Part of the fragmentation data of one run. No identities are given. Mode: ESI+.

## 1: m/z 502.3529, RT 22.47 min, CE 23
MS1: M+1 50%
mass         Relative (%)
-------------------------
72.068       22
202.078      100
226.087      17
281.051      29
299.062      41
325.362      21
369.898      17
379.759      19
415.035      44

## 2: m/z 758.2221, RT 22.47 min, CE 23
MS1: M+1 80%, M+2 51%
mass         Relative (%)
-------------------------
167.056      4
184.073      100
202.078      6
221.084      6
225.043      4
239.094      9
281.050      13
299.061      37
355.070      15
359.028      13
415.036      15
429.088      27
503.107      22
758.220      3

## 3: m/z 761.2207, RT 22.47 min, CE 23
mass         Relative (%)
-------------------------
184.073      100
185.077      4

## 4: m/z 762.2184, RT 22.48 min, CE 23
mass         Relative (%)
-------------------------
184.073      100
185.077      14
202.078      5
299.062      2
577.519      6

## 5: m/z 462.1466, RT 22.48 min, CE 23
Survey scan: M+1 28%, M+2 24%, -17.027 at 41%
mass         Relative (%)
-------------------------
147.984      25
163.854      22
177.873      23
202.078      100
258.229      25
264.150      22
285.919      23
340.884      25
352.274      24
366.928      26

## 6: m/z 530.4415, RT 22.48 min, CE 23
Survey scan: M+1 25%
mass         Relative (%)
-------------------------
80.913       22
117.857      21
120.142      24
130.135      24
136.873      20
152.806      21
165.872      20
202.078      100
267.273      22
354.709      23
397.387      25
436.134      22

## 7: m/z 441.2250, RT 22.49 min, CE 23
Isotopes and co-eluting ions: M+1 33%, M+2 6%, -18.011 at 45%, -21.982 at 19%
mass         Relative (%)
-------------------------
57.950       3
185.141      2
196.041      2
202.077      11
216.136      2
441.224      100

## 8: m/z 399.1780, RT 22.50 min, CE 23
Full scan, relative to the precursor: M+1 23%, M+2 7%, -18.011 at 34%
mass         Relative (%)
-------------------------
54.908       1
70.916       1
83.878       1
143.075      2
152.864      1
202.078      6
236.172      1
353.061      2
380.353      2
399.178      100

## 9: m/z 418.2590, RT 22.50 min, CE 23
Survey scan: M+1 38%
mass         Relative (%)
-------------------------
126.096      21
164.921      25
186.049      27
202.078      100
203.084      24

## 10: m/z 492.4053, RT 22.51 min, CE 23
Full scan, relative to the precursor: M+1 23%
mass         Relative (%)
-------------------------
97.126       16
182.115      14
194.018      16
197.175      15
202.078      100
314.146      15
321.973      16
403.452      15
419.291      15
438.790      15
461.442      15

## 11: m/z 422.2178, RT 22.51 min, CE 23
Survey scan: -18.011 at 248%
mass         Relative (%)
-------------------------
83.076       21
114.078      24
144.133      20
202.077      100
341.084      23
362.772      22
387.885      21
388.984      22

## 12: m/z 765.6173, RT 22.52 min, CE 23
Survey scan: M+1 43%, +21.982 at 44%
mass         Relative (%)
-------------------------
128.863      4
156.091      6
164.061      4
164.920      6
184.073      100
202.077      21
258.195      4
458.530      5
494.400      5
614.213      5
637.781      5
765.618      25

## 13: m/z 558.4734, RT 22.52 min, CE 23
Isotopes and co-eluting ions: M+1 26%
mass         Relative (%)
-------------------------
202.078      100
215.055      25
286.936      22
494.590      25

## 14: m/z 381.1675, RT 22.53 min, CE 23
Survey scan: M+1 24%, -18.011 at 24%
mass         Relative (%)
-------------------------
84.097       4
94.064       3
148.165      3
164.920      4
202.078      17
381.167      100

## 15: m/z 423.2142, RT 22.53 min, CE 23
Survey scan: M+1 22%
mass         Relative (%)
-------------------------
68.043       5
202.078      28
205.964      5
291.803      5
423.214      100

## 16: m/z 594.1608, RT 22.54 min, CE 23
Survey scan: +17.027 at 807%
mass         Relative (%)
-------------------------
177.832      23
202.078      100
251.229      28
420.415      25
574.252      30
577.134      52
591.456      24

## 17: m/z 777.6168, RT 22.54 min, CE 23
mass         Relative (%)
-------------------------
140.985      24
184.073      100
202.078      90
267.735      19
553.097      20
777.613      37

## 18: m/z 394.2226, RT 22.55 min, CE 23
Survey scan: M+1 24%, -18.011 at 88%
mass         Relative (%)
-------------------------
63.962       33
75.936       27
104.913      28
168.084      29
198.843      26
202.078      100
370.730      27

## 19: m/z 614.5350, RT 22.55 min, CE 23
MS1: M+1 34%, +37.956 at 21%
mass         Relative (%)
-------------------------
118.876      18
135.079      20
202.077      100
249.135      19
252.241      24
357.069      32
366.961      20
531.247      21

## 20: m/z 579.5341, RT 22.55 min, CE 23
mass         Relative (%)
-------------------------
104.016      6
202.078      37
258.901      7
262.203      8
472.332      8
579.533      100

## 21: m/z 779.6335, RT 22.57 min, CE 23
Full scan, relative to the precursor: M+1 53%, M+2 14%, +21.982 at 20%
mass         Relative (%)
-------------------------
112.132      5
127.098      5
184.073      100
200.946      5
202.078      28
377.971      5
385.349      6
510.851      5
595.610      6
779.630      25

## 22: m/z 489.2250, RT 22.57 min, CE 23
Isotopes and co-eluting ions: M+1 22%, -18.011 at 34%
mass         Relative (%)
-------------------------
181.041      4
197.875      4
202.078      24
293.021      4
384.209      5
446.988      5
462.534      5
489.225      100

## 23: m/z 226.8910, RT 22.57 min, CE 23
mass         Relative (%)
-------------------------
87.932       23
90.977       24
91.958       22
202.077      100
226.891      42

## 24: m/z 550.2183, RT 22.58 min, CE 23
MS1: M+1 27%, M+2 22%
mass         Relative (%)
-------------------------
91.963       21
132.875      27
199.001      22
202.078      100
216.907      19
259.842      22

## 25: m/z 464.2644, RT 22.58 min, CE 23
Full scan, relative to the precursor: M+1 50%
mass         Relative (%)
-------------------------
55.992       21
64.789       20
65.573       20
69.096       18
73.580       19
88.369       19
94.237       18
100.610      20
112.298      20
166.611      21
202.077      100
205.697      18
215.481      16
268.634      21

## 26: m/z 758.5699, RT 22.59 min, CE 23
mass         Relative (%)
-------------------------
184.073      61
202.078      16
221.084      21
239.095      19
281.051      42
299.061      100
300.062      17
355.070      52
359.028      42
415.036      48
429.088      59
503.107      57
504.108      21
758.574      18

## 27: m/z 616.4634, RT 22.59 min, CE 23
mass         Relative (%)
-------------------------
99.024       30
110.996      26
133.086      30
202.078      100
225.948      31
266.962      31
295.161      27
365.369      25

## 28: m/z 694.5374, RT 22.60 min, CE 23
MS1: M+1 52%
mass         Relative (%)
-------------------------
74.108       19
122.115      23
202.077      100
300.906      24
472.506      20
474.229      19

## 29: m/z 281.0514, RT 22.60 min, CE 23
mass         Relative (%)
-------------------------
72.045       23
83.918       23
119.942      25
202.078      100
223.164      24
245.844      21
281.052      59

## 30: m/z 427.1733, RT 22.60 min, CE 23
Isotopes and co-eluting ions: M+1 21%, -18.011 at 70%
mass         Relative (%)
-------------------------
130.857      10
152.084      11
202.078      40
203.081      13
268.710      11
391.659      9
427.171      100

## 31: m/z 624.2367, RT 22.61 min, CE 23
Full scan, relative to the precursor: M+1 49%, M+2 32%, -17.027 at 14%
mass         Relative (%)
-------------------------
81.094       26
81.995       25
88.909       27
99.051       31
142.959      25
202.078      100
239.094      41
316.690      26
362.038      25
442.381      24

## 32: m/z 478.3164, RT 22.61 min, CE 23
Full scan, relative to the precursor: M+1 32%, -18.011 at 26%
mass         Relative (%)
-------------------------
135.859      30
202.078      100
220.079      31
302.999      30
412.017      32

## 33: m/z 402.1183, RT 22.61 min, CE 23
mass         Relative (%)
-------------------------
70.915       22
80.097       20
94.124       18
120.157      18
122.965      19
163.029      22
170.947      22
202.078      100
238.184      22
273.189      18
276.864      21
283.216      23
306.313      21
377.129      25

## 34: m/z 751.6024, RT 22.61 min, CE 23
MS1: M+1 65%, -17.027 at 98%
mass         Relative (%)
-------------------------
92.938       12
147.059      9
153.977      10
164.972      9
184.073      100
188.221      10
194.235      9
202.078      37
219.948      11
226.977      9
293.102      12
600.838      10
718.074      10
751.598      18

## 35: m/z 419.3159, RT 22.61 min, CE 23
mass         Relative (%)
-------------------------
52.035       25
80.001       21
92.098       23
125.985      22
162.938      22
202.078      100
222.243      27
294.177      24
388.285      27

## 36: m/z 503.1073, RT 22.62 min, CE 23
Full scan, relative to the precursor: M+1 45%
mass         Relative (%)
-------------------------
202.078      100
224.074      19
281.051      34
299.062      69
304.809      19
359.824      19
415.036      48

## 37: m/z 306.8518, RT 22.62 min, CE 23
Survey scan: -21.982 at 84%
mass         Relative (%)
-------------------------
76.031       13
164.920      83
202.078      80
300.321      13
306.851      100

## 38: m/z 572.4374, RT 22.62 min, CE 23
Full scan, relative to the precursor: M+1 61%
mass         Relative (%)
-------------------------
89.060       30
189.791      20
202.078      100
208.777      23
216.949      22
226.980      23
236.926      24
485.585      24
502.848      23

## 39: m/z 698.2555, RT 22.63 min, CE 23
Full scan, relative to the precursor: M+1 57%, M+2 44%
mass         Relative (%)
-------------------------
107.844      26
107.952      26
111.977      24
202.077      100
239.095      44
292.332      25
295.104      81
322.288      30
331.098      26
357.883      30
368.823      25
369.121      59
383.655      29
533.057      31

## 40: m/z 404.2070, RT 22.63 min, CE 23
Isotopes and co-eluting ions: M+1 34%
mass         Relative (%)
-------------------------
88.037       17
202.078      100
203.082      16
332.807      23
353.798      16
368.203      15
373.753      17

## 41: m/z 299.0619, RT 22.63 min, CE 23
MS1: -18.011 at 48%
mass         Relative (%)
-------------------------
55.004       28
183.799      27
199.020      26
202.078      100
225.128      50
299.061      44

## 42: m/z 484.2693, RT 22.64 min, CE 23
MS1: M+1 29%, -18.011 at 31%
mass         Relative (%)
-------------------------
59.061       19
64.017       19
80.982       20
88.036       20
115.957      17
127.172      23
148.930      22
154.092      21
198.836      19
202.077      100
384.345      20
484.275      61

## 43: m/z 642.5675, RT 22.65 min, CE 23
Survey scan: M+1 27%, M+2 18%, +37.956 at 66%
mass         Relative (%)
-------------------------
202.078      100
342.301      21
445.237      21
479.980      22

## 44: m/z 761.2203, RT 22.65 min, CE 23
mass         Relative (%)
-------------------------
102.887      7
131.109      7
184.073      100
202.078      22
221.085      8
283.049      8
299.062      10
302.060      11
357.069      8
430.090      7
432.089      13
441.512      6
504.109      7
505.105      8

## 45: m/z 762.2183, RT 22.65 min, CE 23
mass         Relative (%)
-------------------------
184.073      100
185.077      12
202.078      44
244.139      10
248.906      10
263.716      10
278.787      9
299.063      12
300.062      13
301.060      11
348.127      10
577.520      16
584.256      10
675.673      10

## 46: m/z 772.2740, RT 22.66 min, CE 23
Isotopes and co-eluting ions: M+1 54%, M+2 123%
mass         Relative (%)
-------------------------
93.131       20
184.073      100
202.078      75
439.861      21
630.556      22

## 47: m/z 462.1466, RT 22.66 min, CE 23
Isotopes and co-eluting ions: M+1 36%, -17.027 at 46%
mass         Relative (%)
-------------------------
56.909       20
59.047       18
71.929       21
104.060      19
202.078      100
308.773      20
323.012      19
363.732      21

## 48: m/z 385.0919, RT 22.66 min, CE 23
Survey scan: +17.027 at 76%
mass         Relative (%)
-------------------------
50.911       8
143.857      9
157.015      7
198.092      8
202.078      36
203.082      10
312.846      8
323.107      7
380.972      8
385.092      100

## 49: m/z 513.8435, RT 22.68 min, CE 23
mass         Relative (%)
-------------------------
55.954       22
97.894       22
202.078      100
274.958      30

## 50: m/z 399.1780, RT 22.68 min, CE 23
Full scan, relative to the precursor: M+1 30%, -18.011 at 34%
mass         Relative (%)
-------------------------
160.872      2
202.077      6
391.322      2
399.178      100

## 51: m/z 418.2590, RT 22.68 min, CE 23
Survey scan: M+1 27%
mass         Relative (%)
-------------------------
55.023       19
123.137      17
123.913      24
184.825      19
202.077      100
223.775      19
226.209      20
280.919      19
403.812      22

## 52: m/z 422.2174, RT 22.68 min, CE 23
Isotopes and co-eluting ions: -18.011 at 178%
mass         Relative (%)
-------------------------
96.867       23
120.920      19
135.901      20
186.787      19
202.078      100
218.926      27
293.727      20

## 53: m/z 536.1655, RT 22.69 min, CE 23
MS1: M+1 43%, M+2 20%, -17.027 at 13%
mass         Relative (%)
-------------------------
59.028       24
77.006       22
202.077      100
239.095      23
257.179      21
279.308      22
281.051      26
293.827      21
299.061      94
299.347      22
303.260      23
359.131      27
363.889      23
415.036      33

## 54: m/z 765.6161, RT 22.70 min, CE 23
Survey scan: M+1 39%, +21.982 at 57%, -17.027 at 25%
mass         Relative (%)
-------------------------
184.074      97
202.078      100
316.074      20
476.959      19
505.799      18
650.905      20
765.611      32

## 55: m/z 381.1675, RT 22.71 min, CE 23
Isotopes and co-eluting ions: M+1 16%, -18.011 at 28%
mass         Relative (%)
-------------------------
168.803      4
202.077      19
203.081      4
247.826      4
368.900      5
375.829      4
381.167      100

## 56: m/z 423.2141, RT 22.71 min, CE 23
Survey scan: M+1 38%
mass         Relative (%)
-------------------------
82.042       6
202.077      37
423.214      100

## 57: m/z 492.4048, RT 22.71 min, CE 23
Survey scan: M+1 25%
mass         Relative (%)
-------------------------
67.091       25
147.964      21
152.995      23
202.078      100
202.855      26
250.884      22
403.323      23

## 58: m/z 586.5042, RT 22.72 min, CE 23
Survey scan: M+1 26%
mass         Relative (%)
-------------------------
70.919       15
86.954       17
98.132       16
142.012      17
202.077      100
203.081      16
213.875      18
229.816      17
272.897      15
564.178      17

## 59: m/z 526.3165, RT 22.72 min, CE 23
mass         Relative (%)
-------------------------
63.919       27
93.090       26
137.873      25
202.078      100

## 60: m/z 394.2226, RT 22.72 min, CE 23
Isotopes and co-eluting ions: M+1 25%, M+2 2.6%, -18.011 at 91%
mass         Relative (%)
-------------------------
128.928      21
160.872      19
202.077      100

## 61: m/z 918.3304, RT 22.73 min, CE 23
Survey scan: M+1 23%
mass         Relative (%)
-------------------------
190.098      27
202.078      100
228.857      29
255.911      32
275.020      32
325.113      68
358.125      30
497.163      30
805.440      32
838.727      34

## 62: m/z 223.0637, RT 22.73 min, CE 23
mass         Relative (%)
-------------------------
57.029       14
59.914       15
61.040       16
94.032       13
202.078      64
203.083      23
210.127      15
223.064      100

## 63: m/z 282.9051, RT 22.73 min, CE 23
mass         Relative (%)
-------------------------
56.961       25
71.083       25
110.922      25
136.917      25
144.862      23
202.078      100

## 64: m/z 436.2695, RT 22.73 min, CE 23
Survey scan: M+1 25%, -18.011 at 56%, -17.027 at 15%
mass         Relative (%)
-------------------------
64.878       18
65.626       17
74.132       18
131.457      22
177.273      17
202.078      100
314.100      19

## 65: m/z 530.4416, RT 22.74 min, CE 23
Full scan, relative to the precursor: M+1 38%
mass         Relative (%)
-------------------------
127.977      18
164.920      17
202.078      100
242.056      15
247.955      18
268.711      19
358.850      15
487.770      16
530.439      17

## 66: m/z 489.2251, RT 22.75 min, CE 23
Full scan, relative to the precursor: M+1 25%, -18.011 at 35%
mass         Relative (%)
-------------------------
202.077      26
219.164      5
268.219      5
418.993      9
460.880      6
489.224      100

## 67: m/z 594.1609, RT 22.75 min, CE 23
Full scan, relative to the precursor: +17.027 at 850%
mass         Relative (%)
-------------------------
77.045       31
202.077      100
203.083      38
308.705      34
356.063      32
372.187      36
473.060      35
577.131      53

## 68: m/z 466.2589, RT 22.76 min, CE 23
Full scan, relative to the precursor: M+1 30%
mass         Relative (%)
-------------------------
52.672       22
55.787       20
74.662       22
95.837       25
106.082      21
130.820      22
172.215      22
175.347      21
202.078      100

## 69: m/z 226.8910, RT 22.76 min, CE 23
mass         Relative (%)
-------------------------
60.066       25
60.961       28
202.078      100
226.891      57

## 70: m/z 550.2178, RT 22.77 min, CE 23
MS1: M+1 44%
mass         Relative (%)
-------------------------
70.155       20
78.127       21
87.501       21
112.812      26
120.300      21
128.604      26
202.078      100

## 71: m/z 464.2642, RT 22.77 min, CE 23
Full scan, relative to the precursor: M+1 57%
mass         Relative (%)
-------------------------
74.927       19
202.078      100
225.867      19
283.902      17
398.740      17

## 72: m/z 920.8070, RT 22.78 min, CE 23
mass         Relative (%)
-------------------------
202.078      100
325.114      27
566.116      26
687.193      29
877.296      26

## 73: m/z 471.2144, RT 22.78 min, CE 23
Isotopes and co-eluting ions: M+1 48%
mass         Relative (%)
-------------------------
100.003      25
202.077      73
203.081      24
250.315      22
318.245      30
388.096      24
471.214      100

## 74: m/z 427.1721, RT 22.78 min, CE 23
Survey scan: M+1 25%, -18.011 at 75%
mass         Relative (%)
-------------------------
77.056       12
111.019      11
130.088      12
201.847      14
202.078      61
427.172      100

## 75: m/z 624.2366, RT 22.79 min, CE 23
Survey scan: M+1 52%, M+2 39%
mass         Relative (%)
-------------------------
115.980      20
116.157      18
202.078      100
203.081      20
207.826      20
239.094      26
289.056      21
295.104      27
313.702      19
357.966      20
551.874      20
613.596      23

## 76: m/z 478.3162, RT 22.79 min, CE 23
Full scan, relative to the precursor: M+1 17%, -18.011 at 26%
mass         Relative (%)
-------------------------
50.912       24
81.965       21
202.077      100
440.523      23

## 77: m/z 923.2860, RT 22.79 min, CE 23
mass         Relative (%)
-------------------------
202.078      33
280.274      8
308.295      8
321.164      8
397.483      9
404.099      8
423.875      9
531.459      8
577.935      8
832.643      10
836.783      9
840.251      10
895.540      10
923.284      100

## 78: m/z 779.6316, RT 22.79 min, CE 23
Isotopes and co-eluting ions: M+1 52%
mass         Relative (%)
-------------------------
143.953      23
151.075      26
184.073      49
202.078      100
208.250      23
328.713      27
500.443      25
692.711      24

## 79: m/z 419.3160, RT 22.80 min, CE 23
mass         Relative (%)
-------------------------
56.962       28
161.197      27
166.056      28
202.078      100
242.198      31

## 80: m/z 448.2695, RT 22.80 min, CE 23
mass         Relative (%)
-------------------------
71.999       19
127.170      25
202.077      100
203.081      26
243.967      23
243.992      21
264.329      21
282.172      19
304.233      20
363.258      19

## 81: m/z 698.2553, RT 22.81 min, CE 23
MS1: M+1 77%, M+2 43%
mass         Relative (%)
-------------------------
77.074       13
99.005       14
100.930      14
127.059      13
144.949      15
202.078      100
221.084      15
239.094      32
279.299      14
295.102      39
341.822      14
369.122      30
536.266      14

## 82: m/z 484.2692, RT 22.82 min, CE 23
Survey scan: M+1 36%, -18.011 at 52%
mass         Relative (%)
-------------------------
57.035       21
134.922      23
202.077      100
239.766      22
378.896      23
419.233      24
437.401      26
484.274      55

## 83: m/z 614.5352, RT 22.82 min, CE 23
mass         Relative (%)
-------------------------
82.037       24
125.920      19
160.165      22
180.158      20
202.078      100
275.277      20
318.202      23
357.067      28
425.103      19
568.224      20

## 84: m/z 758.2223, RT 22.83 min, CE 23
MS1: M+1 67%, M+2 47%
mass         Relative (%)
-------------------------
167.055      9
184.073      9
202.078      16
221.084      11
225.043      12
239.095      16
281.051      33
299.062      100
341.019      8
355.069      42
359.029      33
415.036      36
429.089      58
503.107      58

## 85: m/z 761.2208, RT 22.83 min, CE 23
mass         Relative (%)
-------------------------
184.073      100
202.078      43
203.081      19
208.829      14
281.051      15
299.062      36
301.060      37
356.071      16
418.035      25
432.089      19
482.733      16
506.105      34
516.318      18
647.059      16

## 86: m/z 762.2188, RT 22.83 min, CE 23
mass         Relative (%)
-------------------------
88.978       21
146.869      13
184.073      100
202.078      75
277.723      17
300.740      14
301.059      24
374.409      14
391.036      14
524.073      15
674.170      15

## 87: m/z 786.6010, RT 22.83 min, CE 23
mass         Relative (%)
-------------------------
151.936      21
166.971      23
184.074      78
202.078      100
342.815      25
347.908      22
553.013      24
588.982      25
601.000      24

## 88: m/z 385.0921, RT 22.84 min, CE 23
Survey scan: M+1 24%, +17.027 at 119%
mass         Relative (%)
-------------------------
72.066       7
159.836      8
202.078      49
247.222      7
251.995      7
385.091      100

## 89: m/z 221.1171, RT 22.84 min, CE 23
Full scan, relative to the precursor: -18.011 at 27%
mass         Relative (%)
-------------------------
90.977       18
98.907       8
111.120      8
118.064      7
127.946      8
146.991      7
181.792      8
202.078      35
221.117      100

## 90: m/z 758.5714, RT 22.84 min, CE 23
mass         Relative (%)
-------------------------
184.074      12
202.077      18
221.084      20
239.095      18
281.051      38
299.062      100
300.062      20
355.069      42
359.028      31
415.036      41
429.088      53
430.090      14
503.107      53
504.108      19

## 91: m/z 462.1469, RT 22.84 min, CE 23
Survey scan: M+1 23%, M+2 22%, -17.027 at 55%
mass         Relative (%)
-------------------------
70.959       21
77.089       23
140.998      23
202.078      100
206.168      26
240.856      25
283.920      29
383.976      29

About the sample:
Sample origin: Homo sapiens
Instrument: Thermo Orbitrap Exploris 240
Material: cultured fibroblast cells
Treatment: HCMV infection (TB40/E-GFP)
Time: 24 hours post infection
Strain: HFF-hTERT fibroblasts
Sample: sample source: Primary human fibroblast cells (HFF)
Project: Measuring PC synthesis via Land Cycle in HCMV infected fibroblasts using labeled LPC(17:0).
